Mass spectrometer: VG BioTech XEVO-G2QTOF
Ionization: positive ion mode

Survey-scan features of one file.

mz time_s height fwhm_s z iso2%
228.161 296 3.4e2 0 - -
231.050 296 3.6e2 2 - -
225.135 296 4.5e2 1 - -
184.099 297 9.4e2 2 - -
352.113 297 6.4e2 1 - -
647.131 297 4.8e2 1 - -
207.139 297 4.6e2 3 - -
224.105 297 3.4e2 1 - -
204.123 297 6.8e2 1 - -
368.101 297 3.5e2 1 - -
169.977 297 8.6e2 1 - -
317.050 298 4.4e2 3 - -
184.101 298 5.1e2 2 - -
128.947 298 4.0e2 1 - -
370.114 298 6.1e2 1 - -
169.975 298 6.1e2 1 1 -
186.958 299 5.5e2 1 - -
182.985 299 6.7e2 1 - -
128.951 299 6.0e2 8 - -
647.132 299 5.3e2 1 - -
130.963 300 4.8e2 1 - -
439.192 300 5.0e2 1 - -
171.994 300 3.5e2 1 - -
141.958 300 3.4e2 1 - -
192.146 300 3.8e2 1 - -
439.197 301 5.5e2 1 - -
647.114 301 3.7e2 1 - -
133.101 301 6.2e2 3 - -
647.129 301 4.5e2 1 1 -
457.202 301 3.8e2 2 - -
202.124 301 3.5e2 1 - -
439.196 302 4.0e2 1 - -
207.065 302 8.6e2 2 - -
575.169 303 7.1e2 1 - -
191.143 303 5.0e2 1 - -
279.093 303 3.3e2 1 - -
225.147 304 3.6e2 1 - -
207.063 304 5.7e2 0 - -
182.985 304 4.8e2 3 - -
225.150 304 4.8e2 1 - -
207.139 305 3.6e2 2 - -
128.054 305 4.5e2 2 - -
573.266 305 4.6e2 1 - -
192.051 305 8.8e2 3 - -
635.280 305 4.3e2 2 - -
512.207 305 4.3e2 2 - -
647.123 305 3.7e2 1 - -
619.280 305 4.9e2 1 - -
512.194 305 3.6e2 1 - -
208.070 306 3.4e2 1 - -
182.982 306 5.3e2 0 - -
231.055 306 3.3e2 1 - -
512.201 307 3.6e2 1 - -
127.040 307 3.8e2 4 - -
154.993 307 4.2e2 1 - -
171.994 307 3.6e2 3 - -
573.263 307 3.4e2 1 - -
171.150 307 8.7e2 2 - -
128.952 307 4.2e2 2 - -
647.122 308 3.8e2 2 - -
112.020 308 3.6e2 0 - -
355.116 308 7.4e2 2 - -
337.108 308 6.1e2 2 - -
575.166 308 5.9e2 2 - -
182.986 309 5.8e2 3 - -
169.978 309 8.4e2 6 - -
110.022 309 4.5e2 0 - -
154.990 310 5.3e2 4 - -
647.137 310 3.7e2 1 - -
576.188 310 3.4e2 1 - -
191.145 310 5.5e2 2 - -
351.108 310 3.8e2 1 - -
631.142 310 3.6e2 2 - -
191.143 311 5.8e2 2 - -
647.130 311 3.5e2 1 - -
205.121 311 3.4e2 2 - -
152.017 311 6.4e2 3 - -
175.148 311 3.7e2 1 - -
171.993 312 3.9e2 3 - -
369.115 312 3.5e2 2 - -
128.951 314 6.0e2 10 - -
186.957 314 1.0e3 9 - -
305.091 314 4.8e2 1 - -
182.987 314 4.1e2 1 - -
335.100 314 3.7e2 1 - -
110.020 314 5.4e2 4 - -
154.993 314 6.0e2 3 - -
209.156 314 4.8e2 1 - -
182.984 315 5.5e2 1 - -
543.206 315 4.7e2 2 1 -
208.069 315 4.3e2 1 - -
323.262 315 4.2e2 1 - -
369.119 316 7.5e2 2 - -
592.174 316 4.0e2 2 - -
191.143 316 3.6e2 2 - -
175.037 316 3.4e2 2 - -
535.180 316 5.2e2 4 - -
112.018 317 3.9e2 2 - -
592.182 317 5.8e2 2 1 -
517.176 317 3.6e2 2 - -
